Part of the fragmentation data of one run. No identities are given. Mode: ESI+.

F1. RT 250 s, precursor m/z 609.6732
583.3199 [4] 575.3186 [4] 574.3151 [5] 573.8163 [9] 569.3009 [8] 568.8002 [12] 518.2706 [11] 517.7689 [20] 517.2672 [28] 513.2462 [4] 512.2424 [18] 496.2799 [4] 495.2130 [4] 488.2667 [6] 484.2493 [5] 446.2588 [7] 444.7361 [12] 444.2351 [44] 443.7337 [100] 441.2065 [11] 434.7286 [5] 415.1906 [5] 413.2088 [5] 375.2242 [8] 375.2008 [10] 374.8655 [8] 358.1653 [4] 332.1958 [7] 330.1746 [5] 313.1508 [10] 295.1426 [4] 287.1754 [4] 276.1547 [10] 258.1461 [5] 242.1119 [4] 185.1295 [16]

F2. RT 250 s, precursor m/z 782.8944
650.4212 [1] 570.3223 [2] 517.2667 [2] 458.2413 [3] 457.2389 [13] 444.2328 [2] 443.7319 [2] 426.3141 [2] 425.3102 [9] 423.2960 [1] 397.3154 [4] 389.1653 [1] 360.1752 [4] 359.1745 [19] 358.1714 [100] 342.1475 [1] 341.1439 [8] 327.2454 [5] 326.2426 [23] 325.1844 [1] 312.2280 [2] 310.2114 [1] 281.2209 [2] 261.1193 [4] 244.0927 [2] 243.1103 [1] 227.1221 [2] 226.1187 [15] 214.1642 [2] 213.1600 [15] 198.1250 [1] 185.1663 [1]

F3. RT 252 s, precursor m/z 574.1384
488.2646 [14] 476.2603 [15] 471.2542 [9] 454.2486 [6] 411.2608 [7] 397.8869 [6] 393.2500 [7] 391.1690 [6] 381.2360 [8] 380.2111 [20] 379.2082 [86] 375.2032 [14] 374.8656 [9] 359.1734 [20] 358.1708 [100] 351.2119 [19] 342.1479 [8] 341.1447 [50] 340.1606 [7] 324.1195 [15] 309.1731 [12] 308.1707 [65] 298.1755 [10] 296.1234 [10] 294.1199 [7] 290.1606 [8] 281.1787 [8] 280.1650 [6] 266.1248 [13] 262.1213 [7] 261.1193 [48] 244.0926 [18] 230.1141 [7] 227.0662 [8] 212.1025 [36] 209.1035 [9]

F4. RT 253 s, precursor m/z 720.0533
711.8489 [12] 664.3631 [11] 646.3576 [12] 639.3320 [16] 638.8306 [16] 620.3046 [15] 619.8053 [16] 619.3093 [25] 582.7875 [10] 582.2876 [22] 574.2750 [12] 573.7765 [12] 563.7641 [24] 563.2649 [42] 562.7696 [45] 536.3033 [15] 514.2482 [14] 505.2377 [22] 501.2333 [12] 483.1801 [12] 474.2347 [9] 429.1705 [9] 415.1835 [15] 407.2663 [10] 405.2114 [8] 405.1718 [10] 386.1651 [8] 348.1884 [9] 312.2270 [13] 278.1567 [16] 277.1538 [65] 258.1077 [8] 250.1624 [20] 249.1593 [100] 243.1070 [11] 199.1437 [11]

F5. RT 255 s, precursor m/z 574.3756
559.3425 [6] 514.2541 [7] 513.2441 [7] 512.2449 [23] 501.2789 [13] 500.7769 [42] 500.2757 [100] 491.7674 [10] 491.2704 [7] 488.3063 [7] 486.2585 [5] 484.2489 [8] 477.2420 [9] 458.2341 [5] 443.7346 [9] 442.2080 [7] 441.2079 [9] 397.1813 [5] 389.2382 [11] 389.1797 [5] 379.2080 [6] 371.2266 [7] 358.1713 [5] 344.1573 [7] 330.1732 [5] 313.1497 [10] 302.1486 [5] 295.1379 [5] 287.1355 [6] 271.1429 [5] 260.1974 [23] 258.1444 [7] 245.1277 [12] 242.1134 [9] 240.1340 [16] 217.1329 [14]

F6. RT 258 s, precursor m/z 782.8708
670.4122 [2] 556.3075 [1] 458.2416 [2] 457.2388 [9] 426.3127 [2] 425.3103 [7] 397.3159 [2] 360.1751 [2] 359.1744 [15] 358.1720 [100] 341.1443 [6] 327.2456 [5] 326.2435 [20] 312.2272 [2] 281.2213 [1] 261.1197 [4] 244.0932 [1] 243.1082 [1] 228.1782 [2] 227.1756 [12] 227.1208 [2] 226.1187 [13]

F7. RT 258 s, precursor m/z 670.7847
595.3786 [1] 494.3304 [1] 457.2412 [1] 444.2419 [3] 399.2852 [1] 398.2820 [6] 397.2795 [21] 395.2647 [3] 374.2101 [3] 373.2073 [10] 370.2874 [3] 369.2844 [18] 359.1749 [1] 358.1717 [5] 326.2420 [2] 300.2173 [2] 299.2151 [16] 298.2122 [96] 285.1990 [1] 284.1960 [4] 281.2225 [1] 280.2002 [1] 276.1438 [2] 275.1424 [13] 274.1396 [100] 256.1284 [3] 253.1902 [1] 228.1777 [7] 227.1756 [38] 211.1454 [1] 200.1100 [2] 199.1807 [12] 199.1074 [9] 197.1287 [3] 177.0869 [2] 171.1129 [2]

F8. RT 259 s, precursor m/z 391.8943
369.2881 [9] 358.1712 [19] 342.1474 [6] 341.1439 [23] 327.2444 [4] 326.2422 [30] 325.1878 [4] 324.2288 [6] 324.1161 [14] 312.2239 [4] 298.2132 [10] 281.2238 [6] 274.1392 [10] 272.1245 [4] 262.1202 [4] 261.1191 [14] 258.1599 [4] 256.1313 [4] 249.1608 [5] 244.1295 [4] 244.0913 [11] 243.1082 [17] 228.1781 [10] 227.1754 [100] 227.0652 [19] 226.1177 [28] 226.0827 [6] 213.1597 [13] 211.1450 [8] 200.1826 [7] 199.1803 [46] 199.1635 [12] 199.1457 [4] 198.1238 [16] 185.1646 [6] 183.1490 [4]

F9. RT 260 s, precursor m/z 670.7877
668.3707 [2] 667.8708 [3] 576.7930 [2] 574.3085 [3] 573.8113 [3] 567.2975 [2] 514.3143 [2] 480.5244 [2] 450.9007 [2] 444.2459 [2] 426.2426 [3] 425.9919 [4] 398.2813 [4] 397.2795 [27] 395.2623 [3] 391.7404 [4] 373.2076 [11] 370.2875 [3] 369.2847 [21] 355.2010 [2] 352.2580 [3] 300.2174 [3] 299.2154 [15] 298.2120 [71] 285.2007 [2] 284.1955 [3] 276.1432 [3] 275.1422 [12] 274.1394 [100] 256.1281 [4] 228.1786 [4] 227.1754 [41] 199.1808 [7] 199.1079 [4] 177.0866 [2] 171.1133 [2]

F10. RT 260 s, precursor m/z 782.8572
780.4258 [1] 765.4517 [2] 651.4208 [1] 573.8018 [2] 567.2711 [2] 566.7724 [6] 556.3046 [2] 522.3626 [2] 473.7358 [2] 458.2417 [2] 457.2372 [8] 426.3163 [2] 425.3109 [7] 398.3203 [2] 397.3162 [3] 397.2791 [1] 360.1738 [4] 359.1745 [13] 358.1710 [100] 341.1443 [5] 340.1543 [2] 331.1617 [1] 328.2481 [2] 327.2449 [6] 326.2427 [21] 324.2283 [2] 271.0616 [2] 261.1192 [2] 244.1304 [2] 244.0910 [2] 243.1075 [4] 228.1804 [4] 227.1758 [16] 227.1238 [2] 226.1179 [11] 198.1231 [2]

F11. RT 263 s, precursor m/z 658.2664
625.4083 [10] 624.4045 [26] 583.2718 [8] 576.3335 [13] 527.3509 [6] 520.7958 [22] 520.2956 [64] 519.7933 [100] 511.2893 [8] 457.3250 [7] 456.3149 [26] 447.2309 [5] 416.1815 [8] 415.1811 [18] 397.1680 [12] 379.2318 [10] 373.2078 [9] 355.1979 [7] 343.1952 [10] 318.1292 [5] 314.1342 [16] 312.7136 [5] 310.2096 [5] 296.1223 [15] 277.1559 [13] 272.0630 [18] 271.0595 [68] 261.1612 [6] 250.1625 [6] 249.1600 [36] 246.1811 [10] 245.1328 [5] 244.1270 [5] 217.0819 [7] 211.1437 [9] 169.0968 [5]

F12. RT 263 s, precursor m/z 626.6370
623.6677 [3] 520.2935 [3] 519.7935 [5] 503.2754 [3] 494.3298 [4] 442.2657 [7] 395.2612 [5] 331.1857 [3] 330.1847 [13] 329.1812 [100] 313.1482 [2] 312.1537 [7] 310.2113 [4] 303.1410 [3] 298.2113 [5] 286.1743 [3] 282.1786 [3] 271.0606 [8] 233.1301 [4] 232.1284 [5] 213.1230 [3] 211.1471 [4] 199.1824 [3] 198.1287 [3] 197.1288 [21] 186.1297 [3] 185.1285 [4] 169.1342 [8]

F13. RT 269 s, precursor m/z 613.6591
397.2806 [16] 370.2878 [10] 369.2852 [20] 316.1847 [10] 299.2167 [16] 298.2122 [100] 295.0565 [5] 284.1928 [10] 229.1566 [6] 228.1788 [10] 227.1754 [53] 218.1211 [8] 217.1181 [59] 213.1223 [6] 201.1242 [6] 199.1802 [20]

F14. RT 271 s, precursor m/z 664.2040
655.3259 [8] 654.8303 [8] 646.2922 [13] 628.2831 [7] 608.7974 [9] 608.2970 [24] 607.7961 [61] 607.2952 [100] 599.2863 [9] 598.7874 [16] 598.2891 [11] 568.2941 [12] 541.2670 [13] 524.7762 [8] 524.2750 [19] 519.2355 [7] 518.2332 [26] 515.2708 [7] 500.2228 [7] 469.2274 [13] 468.2352 [10] 467.7331 [21] 459.2310 [9] 458.7293 [13] 455.2112 [19] 417.2091 [13] 358.1585 [7] 356.1441 [26] 340.1852 [7] 280.1287 [10] 266.1244 [7] 239.1135 [8] 227.1025 [22] 221.1281 [7] 211.1447 [10] 199.1079 [11]

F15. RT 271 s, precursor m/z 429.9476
408.1875 [5] 391.2061 [8] 390.2003 [6] 389.1799 [6] 380.1918 [10] 372.1857 [5] 357.1601 [6] 356.1565 [31] 338.1456 [25] 285.1176 [7] 278.1201 [9] 277.1181 [17] 271.0604 [8] 268.1101 [5] 267.1082 [29] 261.1591 [16] 250.0813 [11] 249.1228 [49] 249.0968 [28] 243.1328 [23] 239.1134 [16] 234.1679 [9] 233.1652 [23] 231.1104 [7] 229.1545 [6] 228.1176 [6] 227.1139 [100] 222.0873 [8] 221.1028 [26] 215.1387 [30] 209.1031 [20] 201.1235 [10] 166.0612 [5]

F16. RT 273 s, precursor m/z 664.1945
655.8281 [13] 646.3273 [13] 646.2948 [11] 608.2958 [24] 607.7958 [64] 607.2941 [100] 599.2844 [13] 598.7844 [17] 598.2917 [14] 568.2956 [18] 541.2659 [9] 532.2641 [11] 524.7767 [16] 524.2751 [19] 519.2371 [9] 518.2349 [19] 501.2722 [8] 473.7516 [8] 469.2285 [8] 468.2338 [8] 467.7335 [17] 459.2304 [8] 458.7283 [9] 455.2102 [17] 445.9169 [9] 417.2113 [18] 374.8699 [11] 356.1436 [22] 350.1461 [9] 340.1849 [10] 280.1296 [8] 239.1142 [9] 227.1023 [25] 221.1034 [8] 199.1075 [10] 183.1490 [10]

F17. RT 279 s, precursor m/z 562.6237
552.7923 [2] 545.2792 [4] 544.2741 [2] 500.3392 [2] 493.3015 [4] 484.0322 [3] 473.2330 [3] 472.2614 [4] 449.2000 [2] 443.2179 [3] 427.2327 [4] 410.4619 [2] 388.1499 [5] 381.2237 [3] 380.8850 [3] 377.1905 [2] 376.1856 [10] 358.1749 [4] 335.1766 [7] 334.1749 [44] 330.1805 [5] 326.1704 [6] 319.1743 [7] 277.1177 [3] 263.1383 [3] 246.1340 [3] 245.1289 [14] 235.1063 [2] 230.1215 [6] 229.1183 [44] 217.1348 [12] 201.1234 [11] 189.1165 [2] 188.1109 [12] 187.1080 [100] 172.1065 [5]

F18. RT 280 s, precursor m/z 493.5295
484.2705 [3] 473.3048 [3] 455.2994 [4] 406.1573 [7] 362.2045 [5] 359.2641 [4] 356.2268 [5] 342.2116 [4] 329.1171 [3] 279.1319 [3] 277.1176 [16] 264.1423 [13] 263.1385 [85] 259.0915 [6] 255.1125 [4] 249.1233 [22] 243.1446 [13] 236.1474 [18] 235.1441 [100] 235.1105 [3] 232.1741 [5] 231.1699 [35] 229.1177 [3] 228.1349 [4] 226.1182 [15] 225.1269 [3] 219.1499 [3] 215.1381 [5] 215.1009 [5] 208.1093 [3] 199.1438 [7] 197.1252 [3] 195.0760 [3] 185.1630 [3] 183.1490 [3] 171.1483 [5]

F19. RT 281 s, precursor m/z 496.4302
494.2887 [15] 493.3040 [11] 485.2724 [11] 473.3077 [22] 472.2634 [12] 456.7859 [17] 456.2868 [17] 455.2950 [18] 454.7508 [10] 454.5038 [13] 409.2142 [13] 408.2121 [12] 406.1591 [28] 359.2660 [19] 356.2256 [16] 342.2119 [27] 339.2008 [16] 339.1666 [9] 286.1752 [41] 277.1176 [76] 263.1400 [14] 259.0921 [18] 250.1268 [22] 249.1233 [100] 244.1468 [14] 243.1443 [55] 236.1454 [19] 235.1441 [38] 231.1702 [22] 231.0984 [22] 226.1186 [48] 215.1387 [14] 210.1596 [9] 209.0919 [13] 197.1275 [13] 183.1475 [9]

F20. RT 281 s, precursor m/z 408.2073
392.1849 [7] 391.1876 [14] 390.1996 [5] 346.1816 [7] 345.1802 [19] 306.1607 [4] 305.1584 [5] 280.1740 [11] 279.1699 [62] 263.1418 [3] 262.1444 [4] 261.1633 [3] 244.1375 [10] 243.1341 [100] 233.1652 [13] 232.0967 [14] 225.1234 [32] 198.1113 [8] 197.1279 [26] 192.0660 [4] 186.0912 [11] 167.0899 [5] 166.0856 [35]

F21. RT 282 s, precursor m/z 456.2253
439.2728 [12] 438.2798 [31] 436.7312 [19] 421.2538 [31] 417.2652 [10] 416.2606 [23] 399.2330 [21] 396.2608 [11] 395.2603 [13] 364.2349 [25] 360.2369 [12] 359.2366 [10] 349.2223 [12] 324.2015 [13] 310.2116 [11] 303.1766 [16] 295.0591 [27] 293.6827 [16] 293.1816 [35] 292.6789 [100] 288.2001 [14] 286.1504 [49] 283.0631 [12] 282.1802 [39] 254.1879 [10] 253.1673 [21] 251.1474 [23] 243.1342 [13] 229.1549 [24] 223.1535 [10] 216.1421 [11] 215.1391 [31] 211.1458 [13] 197.1286 [31] 187.1447 [49] 169.0974 [25]

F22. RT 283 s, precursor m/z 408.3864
391.1860 [9] 390.1980 [7] 346.1848 [4] 345.1795 [22] 280.1719 [7] 279.1699 [54] 261.1436 [4] 244.1365 [23] 243.1337 [100] 233.1637 [8] 232.0953 [13] 226.1284 [3] 225.1227 [23] 198.1335 [4] 198.1132 [13] 197.1285 [21] 192.0658 [3] 188.0699 [4] 186.0913 [8] 167.0908 [4] 166.0870 [35] 152.1065 [4]

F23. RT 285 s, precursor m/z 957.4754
957.4863 [17] 899.4606 [11] 898.4610 [12] 870.4257 [7] 869.4194 [10] 819.9266 [7] 819.4247 [8] 800.4110 [13] 785.3757 [22] 722.7116 [7] 689.3286 [9] 688.3312 [31] 687.3290 [100] 682.3444 [9] 682.0152 [12] 681.6781 [11] 670.3033 [12] 639.3235 [7] 638.6570 [16] 638.3231 [22] 557.2653 [9] 556.7634 [10] 540.2766 [16] 421.2448 [7] 413.2210 [9] 412.2178 [18] 408.2117 [7] 396.2270 [7] 375.1873 [16] 314.1547 [8] 313.1492 [26] 295.1396 [12] 276.1194 [31] 259.0934 [10] 258.1090 [8] 228.1353 [8]

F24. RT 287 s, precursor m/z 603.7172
573.3062 [1] 556.7670 [1] 550.7771 [2] 550.2739 [5] 543.0324 [2] 542.7887 [3] 542.5368 [4] 542.2874 [5] 542.0415 [3] 541.7668 [1] 514.2387 [1] 489.2635 [1] 457.2813 [2] 455.2142 [2] 447.9752 [1] 421.2426 [2] 417.2095 [1] 404.1920 [2] 361.2307 [1] 360.2272 [5] 358.2132 [4] 357.2121 [10] 356.1424 [1] 351.7183 [1] 263.1376 [1] 248.1468 [6] 247.1441 [34] 246.1350 [2] 245.1320 [11] 244.1293 [100] 227.1015 [3] 226.1178 [1] 220.1527 [2] 219.1492 [19] 211.1440 [3] 169.0965 [5]

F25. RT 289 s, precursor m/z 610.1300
608.3196 [5] 607.8195 [6] 607.3158 [5] 606.8134 [7] 573.9592 [4] 562.7953 [4] 562.2866 [4] 550.7737 [6] 550.2731 [6] 543.5277 [4] 543.0392 [4] 542.7866 [3] 542.5356 [10] 542.2849 [6] 542.0348 [4] 541.7667 [4] 506.9384 [4] 468.2327 [4] 464.7637 [4] 463.2159 [8] 417.2055 [5] 393.1826 [24] 392.1801 [100] 374.1704 [7] 311.1706 [5] 298.1394 [5] 295.1283 [14] 278.1185 [4] 277.1182 [26] 231.1151 [4] 228.1063 [6] 227.1025 [45] 219.1138 [7] 200.1113 [5] 199.1077 [18] 191.1173 [4]

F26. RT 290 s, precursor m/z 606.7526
604.8203 [6] 551.2738 [17] 550.7736 [23] 550.2731 [30] 541.7692 [7] 541.2679 [15] 501.7639 [6] 473.7524 [11] 469.2291 [6] 467.7383 [9] 463.2183 [8] 445.2287 [6] 405.1920 [8] 404.1909 [12] 393.1809 [15] 392.1812 [100] 386.1796 [8] 374.1712 [10] 356.1468 [12] 350.1461 [6] 295.1277 [9] 295.0575 [6] 277.1178 [26] 272.1597 [8] 270.1470 [6] 247.1415 [6] 246.1279 [6] 245.1300 [11] 244.1288 [26] 230.1219 [7] 227.1024 [67] 213.1586 [7] 211.1456 [9] 201.1236 [7] 199.1075 [15] 169.1333 [8]

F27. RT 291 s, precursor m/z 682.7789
674.3179 [11] 629.8455 [10] 568.2964 [9] 558.3009 [10] 541.2646 [9] 533.7760 [13] 533.2898 [10] 526.2757 [9] 525.9586 [14] 525.6256 [35] 525.3170 [9] 515.2907 [9] 499.2681 [12] 498.2655 [13] 480.2667 [10] 477.2392 [18] 476.7393 [29] 457.2232 [10] 455.2127 [21] 421.2447 [12] 412.2538 [18] 385.2442 [16] 385.1819 [12] 384.2598 [16] 380.8845 [11] 368.1589 [9] 367.2317 [17] 356.1452 [20] 300.1739 [14] 300.1602 [13] 299.1705 [100] 257.1246 [12] 229.1173 [9] 228.1345 [65] 227.1044 [10] 183.1503 [9]

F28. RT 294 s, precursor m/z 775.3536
687.3088 [4] 686.3086 [12] 669.3464 [5] 668.8429 [9] 620.8154 [4] 620.3124 [11] 619.8118 [24] 619.3110 [38] 572.2838 [4] 571.2814 [16] 564.2723 [6] 563.7694 [21] 563.2701 [45] 562.7685 [81] 554.7530 [5] 554.2580 [9] 514.2595 [5] 439.2279 [8] 426.3138 [6] 425.3117 [19] 417.7275 [5] 417.2235 [6] 410.2849 [4] 397.3164 [11] 326.2443 [5] 326.1807 [7] 325.1870 [8] 313.2296 [16] 312.2273 [100] 267.2062 [4] 214.1628 [6] 213.1600 [77] 197.1283 [4] 186.1679 [4] 185.1652 [19] 156.0782 [5]

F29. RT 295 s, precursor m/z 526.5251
518.2968 [15] 517.2867 [6] 516.9475 [10] 500.6007 [6] 500.2653 [11] 487.2531 [25] 460.2733 [14] 459.2593 [15] 418.2260 [15] 417.7247 [50] 417.2229 [100] 408.2173 [17] 381.7038 [13] 375.1729 [21] 374.1702 [85] 373.2003 [8] 372.6989 [18] 364.1965 [6] 363.6934 [13] 358.7046 [8] 348.1968 [11] 347.1925 [44] 298.1406 [9] 277.1180 [16] 249.1236 [16] 242.1862 [24] 240.1342 [6] 233.1644 [13] 228.1056 [14] 227.1027 [82] 223.1075 [9] 219.1113 [16] 201.0875 [17] 199.1084 [33] 192.1203 [7] 191.1176 [29]

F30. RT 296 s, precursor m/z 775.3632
731.8832 [4] 686.3069 [14] 669.3382 [6] 621.3215 [4] 620.8080 [9] 620.3097 [11] 619.8090 [24] 619.3106 [34] 587.2202 [4] 571.2814 [14] 564.2676 [8] 563.7657 [19] 563.2677 [30] 562.7692 [54] 554.7561 [6] 554.2538 [8] 553.7631 [5] 514.2545 [6] 465.2074 [4] 426.3156 [7] 425.3109 [18] 417.7238 [5] 417.2229 [13] 409.2775 [5] 398.3173 [6] 397.3191 [11] 326.2431 [5] 326.1814 [7] 325.1850 [6] 313.2303 [24] 312.2276 [100] 267.2057 [5] 214.1623 [8] 213.1602 [80] 185.1646 [10]

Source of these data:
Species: Sorangium cellulosum
Instrument: maXis 4G
Preparation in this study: Culture extracts (pools of three biological replicates) and medium blank extracts; LC-MS on maXis 4G qTOF, auto-MS2 versus SPL-MS2 acquisition.
Method: auto-MS2
Strain: So ceGT47
Extract: culture extract
Medium: A medium
Dataset: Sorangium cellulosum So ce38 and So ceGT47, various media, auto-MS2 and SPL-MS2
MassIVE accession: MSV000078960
